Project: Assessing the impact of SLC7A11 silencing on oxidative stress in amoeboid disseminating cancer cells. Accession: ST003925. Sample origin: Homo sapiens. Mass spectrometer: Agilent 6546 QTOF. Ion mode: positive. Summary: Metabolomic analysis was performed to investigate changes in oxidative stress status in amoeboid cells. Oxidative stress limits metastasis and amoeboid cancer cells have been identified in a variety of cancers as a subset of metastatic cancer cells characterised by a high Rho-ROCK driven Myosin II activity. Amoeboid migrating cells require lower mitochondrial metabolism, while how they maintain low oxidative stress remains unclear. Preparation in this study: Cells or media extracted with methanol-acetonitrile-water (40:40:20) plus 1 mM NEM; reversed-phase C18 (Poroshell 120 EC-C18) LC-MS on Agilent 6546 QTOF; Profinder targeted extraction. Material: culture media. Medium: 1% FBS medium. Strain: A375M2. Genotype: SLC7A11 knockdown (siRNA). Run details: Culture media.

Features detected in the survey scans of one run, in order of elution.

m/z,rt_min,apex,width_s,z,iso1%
599.232,18.62,5.6e3,6,1,46
209.152,18.65,1.1e4,7,-,-
416.370,18.67,2.5e4,5,1,27
556.367,18.70,8.8e3,95,1,30
431.295,18.70,5.8e3,7,-,-
549.233,18.72,3.8e4,5,1,33
388.378,18.73,5.7e3,33,-,-
429.296,18.73,5.5e3,7,-,-
317.205,18.75,5.7e3,9,-,-
1052.858,18.77,6.2e3,9,-,-
381.143,18.78,6.0e3,6,-,-
333.312,18.80,6.7e3,37,-,-
385.375,18.80,5.4e3,6,-,-
365.111,18.82,2.0e4,7,1,26
879.514,18.82,6.3e3,6,1,65
358.347,18.82,5.5e3,28,1,38
323.120,18.83,2.3e4,6,1,24
149.022,18.83,2.0e4,71,-,-
301.138,18.83,1.1e4,9,-,-
413.190,18.85,1.9e4,6,1,34
1084.789,18.85,7.4e3,12,-,-
563.372,18.87,5.5e3,35,1,33
481.400,18.88,6.1e3,9,-,-
885.516,18.90,3.0e4,7,1,76
547.247,18.90,5.8e3,6,-,-
147.079,18.92,1.8e4,7,-,-
347.180,18.92,9.4e3,8,1,28
901.508,18.92,6.6e3,5,1,63
408.181,18.92,5.5e3,5,1,35
369.381,18.93,8.2e3,13,-,-
498.303,18.95,8.2e3,7,1,38
475.321,18.97,1.5e4,9,-,-
510.234,18.97,1.4e4,10,-,-
457.151,18.97,6.0e3,6,1,33
437.211,19.00,6.1e3,10,-,-
1070.809,19.00,5.4e3,10,-,-
431.295,19.02,3.5e4,7,1,25
311.292,19.02,2.5e4,6,1,23
556.452,19.02,1.3e4,6,1,46
1052.858,19.02,7.8e3,16,-,-
426.340,19.02,6.6e3,7,-,-
382.313,19.07,5.4e3,7,-,-
343.243,19.08,3.7e4,7,1,20
299.217,19.08,2.3e4,7,1,19
354.407,19.08,9.5e3,4,-,-
541.393,19.12,6.1e3,54,-,-
351.175,19.13,1.4e4,15,1,21
439.227,19.13,8.9e3,15,-,-
312.360,19.15,4.0e4,6,1,25
556.386,19.15,9.2e3,51,-,-
1083.787,19.17,9.4e3,7,-,-
569.136,19.17,5.5e3,8,-,-
1055.816,19.18,5.7e3,11,-,-
289.152,19.20,3.3e4,9,1,14
465.242,19.20,6.9e3,6,-,-
1070.787,19.22,9.7e3,52,-,-
451.226,19.25,1.3e4,6,1,31
497.217,19.25,7.2e3,6,-,-
641.309,19.27,1.7e4,13,1,42
345.164,19.27,1.0e4,7,-,-
444.401,19.27,7.5e3,6,-,-
431.311,19.28,6.8e3,7,-,-
241.120,19.30,1.5e4,7,1,21
213.126,19.30,1.4e4,6,-,-
273.146,19.30,1.0e4,7,1,25
399.305,19.30,6.0e3,59,-,-
569.311,19.30,5.8e3,6,-,-
351.133,19.32,2.0e4,7,1,29
865.534,19.32,1.0e4,6,1,64
305.172,19.32,7.3e3,13,-,-
243.134,19.33,1.5e4,7,1,18
351.176,19.33,5.6e3,7,-,-
343.129,19.35,5.8e3,5,-,-
143.084,19.37,1.0e4,9,-,-
227.105,19.38,7.3e3,6,-,-
199.110,19.40,1.1e4,7,-,-
435.196,19.40,5.6e3,6,-,-
415.206,19.43,6.9e3,10,1,40
419.201,19.43,6.3e3,9,-,-
235.167,19.45,3.8e4,7,1,21
584.483,19.45,1.0e4,7,-,-
564.334,19.45,6.7e3,13,1,39
189.126,19.47,1.2e4,6,-,-
249.183,19.48,1.4e4,7,-,-
493.237,19.48,1.3e4,8,1,29
567.273,19.50,2.5e4,7,1,36
352.243,19.50,1.8e4,7,1,24
465.243,19.57,2.2e4,6,1,26
235.131,19.58,2.1e4,7,1,18
577.200,19.58,5.5e3,5,-,-
322.235,19.58,5.4e3,9,-,-
161.095,19.60,3.1e4,7,1,13
340.391,19.60,3.0e4,7,1,27
203.105,19.60,2.1e4,7,1,21
315.133,19.60,2.0e4,8,1,22
277.177,19.60,1.8e4,7,1,19
575.330,19.60,1.1e4,7,1,48
435.195,19.60,9.6e3,6,-,-
539.438,19.60,5.5e3,7,-,-
471.289,19.60,5.5e3,11,-,-
294.204,19.62,2.5e4,7,1,25
813.561,19.62,1.3e4,9,-,-
569.379,19.62,1.2e4,67,-,-
179.105,19.62,9.6e3,8,-,-
175.110,19.62,5.7e3,7,-,-
607.238,19.63,1.8e4,6,1,34
460.410,19.67,7.3e3,5,-,-
451.226,19.68,6.9e3,18,1,41
801.489,19.68,6.1e3,8,-,-
558.270,19.70,5.5e3,4,-,-
757.465,19.73,9.1e3,6,1,31
479.258,19.75,1.4e4,7,1,31
452.515,19.75,6.2e3,4,-,-
1149.755,19.75,5.5e3,19,-,-
437.190,19.77,1.2e4,6,1,29
399.234,19.77,1.1e4,7,-,-
416.261,19.77,9.0e3,6,-,-
458.283,19.77,7.5e3,6,1,41
530.420,19.77,6.6e3,5,-,-
713.440,19.78,1.1e4,7,1,47
497.211,19.78,1.0e4,6,-,-
804.552,19.78,5.5e3,17,-,-
484.251,19.80,3.4e4,6,1,28
505.179,19.80,2.5e4,6,1,34
395.204,19.80,1.9e4,6,1,28
1019.602,19.80,1.6e4,7,1,73
526.272,19.80,1.2e4,6,1,38
467.225,19.80,7.0e3,6,-,-
512.282,19.80,6.2e3,6,-,-
262.142,19.80,5.6e3,6,-,-
365.133,19.82,1.9e4,12,1,29
225.111,19.82,8.5e3,5,-,-
517.415,19.82,6.1e3,13,-,-
669.413,19.83,1.2e4,7,-,-
519.410,19.85,1.4e4,5,-,-
565.228,19.85,9.8e3,8,1,34
480.401,19.85,7.5e3,5,-,-
665.435,19.85,6.0e3,7,-,-
593.289,19.87,1.1e4,7,1,45
421.229,19.88,3.8e4,5,-,-
475.227,19.88,2.1e4,6,-,-
626.391,19.88,6.9e3,7,-,-
534.445,19.88,6.5e3,6,-,-
